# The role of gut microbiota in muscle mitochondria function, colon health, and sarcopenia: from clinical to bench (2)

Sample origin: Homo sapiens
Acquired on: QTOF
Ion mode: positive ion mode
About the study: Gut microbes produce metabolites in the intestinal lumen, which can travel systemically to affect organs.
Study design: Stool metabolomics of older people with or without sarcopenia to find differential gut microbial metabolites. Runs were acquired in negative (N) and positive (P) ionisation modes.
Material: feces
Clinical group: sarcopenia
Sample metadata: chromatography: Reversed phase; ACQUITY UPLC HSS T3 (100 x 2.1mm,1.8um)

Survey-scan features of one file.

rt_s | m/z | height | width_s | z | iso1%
233 | 498.781 | 3.3e2 | 2 | - | -
234 | 273.063 | 6.3e2 | 2 | - | -
234 | 107.086 | 3.8e2 | 23 | - | -
234 | 226.108 | 3.6e2 | 2 | - | -
234 | 327.171 | 3.1e2 | 3 | - | -
235 | 701.391 | 7.4e2 | 2 | - | -
235 | 338.967 | 2.8e2 | 5 | - | -
235 | 357.145 | 4.1e2 | 3 | - | -
236 | 339.189 | 1.2e3 | 2 | - | -
236 | 323.185 | 5.3e2 | 31 | - | -
236 | 518.317 | 5.2e2 | 4 | 2 | 52
236 | 125.096 | 5.0e2 | 10 | - | -
236 | 172.977 | 2.8e2 | 9 | - | -
237 | 520.794 | 5.9e2 | 4 | - | -
237 | 85.065 | 4.1e2 | 19 | - | -
237 | 71.953 | 3.3e2 | 5 | - | -
238 | 326.179 | 3.6e2 | 3 | - | -
238 | 157.974 | 2.8e2 | 4 | - | -
238 | 195.102 | 2.5e2 | 5 | - | -
238 | 353.206 | 4.3e2 | 6 | - | -
238 | 262.981 | 2.7e2 | 3 | - | -
239 | 337.163 | 5.1e2 | 19 | - | -
239 | 259.201 | 4.5e2 | 3 | - | -
239 | 121.102 | 2.8e2 | 3 | - | -
239 | 271.153 | 2.7e2 | 3 | - | -
239 | 740.461 | 1.1e3 | 2 | - | -
239 | 347.158 | 1.1e3 | 5 | - | -
239 | 238.108 | 8.0e2 | 3 | - | -
239 | 204.124 | 6.4e2 | 3 | - | -
239 | 266.176 | 5.1e2 | 3 | - | -
239 | 113.097 | 4.0e2 | 7 | - | -
239 | 381.187 | 3.5e2 | 13 | - | -
239 | 241.104 | 3.4e2 | 8 | - | -
239 | 323.146 | 2.7e2 | 3 | - | -
240 | 223.132 | 1.0e3 | 44 | - | -
240 | 99.044 | 7.9e2 | 46 | - | -
240 | 339.179 | 5.4e2 | 20 | - | -
240 | 533.320 | 3.5e2 | 2 | - | -
240 | 111.044 | 3.2e2 | 5 | - | -
240 | 540.329 | 8.2e2 | 3 | 2 | 47
240 | 81.070 | 7.2e2 | 50 | - | -
240 | 278.036 | 4.2e2 | 3 | - | -
240 | 237.060 | 4.1e2 | 2 | - | -
240 | 258.170 | 3.8e2 | 4 | - | -
240 | 196.033 | 3.5e2 | 2 | - | -
240 | 355.173 | 3.5e2 | 12 | - | -
240 | 363.178 | 3.0e2 | 2 | - | -
240 | 335.146 | 2.9e2 | 8 | - | -
241 | 202.050 | 9.4e2 | 4 | - | -
241 | 542.807 | 6.0e2 | 4 | 2 | 53
241 | 196.097 | 4.7e2 | 8 | - | -
241 | 200.129 | 4.0e2 | 2 | - | -
241 | 361.172 | 2.9e2 | 6 | - | -
241 | 163.112 | 2.8e2 | 4 | - | -
241 | 149.096 | 2.6e2 | 5 | - | -
241 | 181.123 | 1.2e3 | 38 | - | -
241 | 264.195 | 8.6e2 | 3 | - | -
241 | 158.118 | 5.5e2 | 2 | - | -
241 | 210.113 | 4.5e2 | 2 | - | -
242 | 347.106 | 8.2e2 | 3 | - | -
242 | 273.167 | 8.1e2 | 5 | - | -
242 | 297.168 | 7.6e2 | 30 | - | -
242 | 272.197 | 4.3e2 | 4 | - | -
242 | 219.137 | 2.9e2 | 5 | - | -
242 | 253.105 | 2.6e2 | 3 | - | -
242 | 195.063 | 7.0e2 | 2 | - | -
242 | 325.124 | 4.2e2 | 2 | - | -
243 | 248.089 | 5.2e2 | 2 | - | -
243 | 150.092 | 4.4e2 | 2 | - | -
243 | 141.090 | 2.8e2 | 3 | - | -
243 | 557.812 | 2.5e2 | 3 | - | -
243 | 564.821 | 8.2e2 | 4 | 2 | 62
243 | 226.108 | 4.9e2 | 3 | - | -
243 | 555.335 | 3.5e2 | 2 | - | -
244 | 562.343 | 1.0e3 | 4 | 2 | 55
244 | 349.118 | 9.1e2 | 3 | - | -
244 | 784.487 | 5.5e2 | 2 | - | -
244 | 383.204 | 3.5e2 | 7 | - | -
244 | 176.070 | 1.0e3 | 4 | - | -
244 | 244.028 | 8.1e2 | 3 | - | -
244 | 206.081 | 7.9e2 | 3 | - | -
244 | 291.113 | 7.8e2 | 3 | - | -
244 | 333.124 | 5.7e2 | 2 | - | -
244 | 275.118 | 5.4e2 | 3 | - | -
244 | 134.060 | 5.0e2 | 3 | - | -
244 | 208.060 | 4.2e2 | 2 | - | -
244 | 307.109 | 3.9e2 | 2 | - | -
244 | 361.118 | 3.9e2 | 2 | - | -
245 | 118.066 | 5.1e2 | 3 | - | -
245 | 679.509 | 4.1e2 | 2 | - | -
245 | 365.193 | 2.8e2 | 4 | - | -
245 | 91.055 | 5.0e2 | 15 | - | -
245 | 162.055 | 3.8e2 | 2 | - | -
246 | 193.122 | 4.6e2 | 24 | - | -
246 | 94.041 | 4.1e2 | 83 | - | -
246 | 253.117 | 3.7e2 | 2 | - | -
246 | 577.347 | 3.2e2 | 2 | - | -
246 | 343.165 | 6.2e2 | 8 | - | -
247 | 369.201 | 3.3e2 | 2 | - | -
247 | 589.310 | 3.1e2 | 2 | - | -
247 | 586.833 | 9.5e2 | 4 | 2 | 66
247 | 109.101 | 7.3e2 | 5 | - | -
248 | 359.157 | 1.3e3 | 5 | - | -
248 | 337.174 | 1.1e3 | 4 | - | -
248 | 182.082 | 9.0e2 | 6 | - | -
248 | 164.070 | 6.0e2 | 5 | - | -
248 | 151.075 | 2.7e2 | 9 | - | -
249 | 195.102 | 3.1e2 | 2 | - | -
249 | 253.105 | 4.8e2 | 2 | - | -
249 | 263.127 | 4.4e2 | 5 | - | -
249 | 165.090 | 3.4e2 | 11 | - | -
250 | 606.369 | 1.3e3 | 4 | 2 | 63
250 | 608.847 | 1.1e3 | 4 | 2 | 68
250 | 353.206 | 7.7e2 | 2 | - | -
250 | 405.199 | 3.4e2 | 4 | - | -
250 | 93.070 | 2.9e2 | 10 | - | -
250 | 335.146 | 2.6e2 | 6 | - | -
250 | 281.175 | 6.8e2 | 38 | - | -
250 | 383.215 | 6.5e2 | 5 | - | -
250 | 196.097 | 3.9e2 | 9 | - | -
250 | 219.138 | 3.3e2 | 9 | - | -
250 | 159.992 | 3.1e2 | 8 | - | -
250 | 313.162 | 2.9e2 | 3 | - | -
251 | 611.338 | 7.0e2 | 5 | - | -
251 | 175.028 | 3.8e2 | 15 | - | -
251 | 85.065 | 3.1e2 | 7 | - | -
251 | 238.074 | 3.2e2 | 2 | - | -
251 | 338.967 | 3.2e2 | 7 | - | -
252 | 325.161 | 2.8e2 | 4 | - | -
252 | 447.766 | 2.7e2 | 2 | - | -
252 | 100.076 | 2.5e2 | 4 | - | -
252 | 295.151 | 9.3e2 | 43 | - | -
252 | 162.089 | 7.7e2 | 4 | - | -
252 | 279.158 | 6.1e2 | 43 | - | -
252 | 123.081 | 5.4e2 | 49 | - | -
252 | 104.993 | 4.7e2 | 28 | - | -
252 | 633.338 | 4.2e2 | 3 | - | -
252 | 392.242 | 4.1e2 | 4 | - | -
252 | 262.981 | 3.4e2 | 11 | - | -
252 | 239.088 | 3.1e2 | 4 | - | -
253 | 630.859 | 1.2e3 | 3 | 2 | 60
253 | 253.143 | 1.0e3 | 24 | - | -
253 | 237.148 | 6.7e2 | 33 | - | -
253 | 311.146 | 4.6e2 | 49 | - | -
253 | 299.147 | 4.1e2 | 7 | - | -
253 | 635.304 | 3.6e2 | 4 | - | -
253 | 321.131 | 3.3e2 | 3 | - | -
253 | 435.156 | 4.5e2 | 2 | - | -
253 | 109.064 | 4.0e2 | 4 | - | -
253 | 381.192 | 3.2e2 | 4 | - | -
253 | 213.149 | 3.2e2 | 11 | - | -
253 | 197.154 | 3.2e2 | 8 | - | -
253 | 355.176 | 3.1e2 | 5 | - | -
253 | 97.065 | 3.0e2 | 9 | - | -
254 | 293.136 | 7.5e2 | 32 | - | -
254 | 255.159 | 5.9e2 | 37 | - | -
254 | 194.118 | 3.0e2 | 2 | - | -
254 | 367.208 | 3.0e2 | 5 | - | -
255 | 652.872 | 1.2e3 | 3 | 2 | 47
255 | 650.395 | 1.1e3 | 4 | 2 | 64
255 | 353.206 | 6.7e2 | 2 | - | -
255 | 385.217 | 4.7e2 | 10 | - | -
255 | 321.172 | 4.4e2 | 32 | - | -
255 | 183.102 | 4.1e2 | 4 | - | -
255 | 266.107 | 4.0e2 | 2 | - | -
255 | 365.193 | 3.5e2 | 7 | - | -
256 | 141.023 | 6.6e2 | 2 | - | -
256 | 299.011 | 5.0e2 | 2 | - | -
256 | 265.023 | 3.9e2 | 2 | - | -
256 | 369.145 | 3.7e2 | 2 | - | -
256 | 223.025 | 3.7e2 | 2 | - | -
257 | 334.165 | 5.0e2 | 3 | - | -
257 | 674.885 | 8.5e2 | 3 | 2 | 63
258 | 672.407 | 7.7e2 | 4 | 2 | 75
258 | 332.206 | 3.2e2 | 9 | - | -
258 | 314.195 | 3.0e2 | 14 | - | -
258 | 102.969 | 3.9e2 | 14 | - | -
259 | 468.248 | 1.2e3 | 3 | - | -
259 | 130.159 | 3.8e2 | 70 | - | -
259 | 336.165 | 3.2e2 | 2 | - | -
260 | 277.106 | 7.9e2 | 3 | - | -
260 | 83.086 | 6.0e2 | 7 | - | -
260 | 337.163 | 5.9e2 | 12 | - | -
260 | 317.099 | 3.7e2 | 2 | - | -
260 | 694.420 | 5.8e2 | 5 | 2 | 82
260 | 696.898 | 5.3e2 | 5 | 2 | 71
260 | 57.071 | 5.1e2 | 10 | - | -
260 | 323.192 | 4.9e2 | 7 | - | -
261 | 55.054 | 7.2e2 | 8 | - | -
261 | 264.075 | 6.9e2 | 6 | - | -
261 | 405.245 | 2.8e2 | 4 | - | -
261 | 201.087 | 6.3e2 | 9 | - | -
262 | 101.096 | 6.2e2 | 7 | - | -
262 | 718.912 | 4.0e2 | 3 | 2 | 73
262 | 391.162 | 3.8e2 | 6 | - | -
262 | 343.104 | 3.7e2 | 5 | - | -
263 | 337.171 | 6.4e2 | 2 | - | -
263 | 359.157 | 5.9e2 | 3 | - | -
263 | 716.433 | 5.8e2 | 5 | - | -
263 | 245.123 | 3.7e2 | 6 | - | -
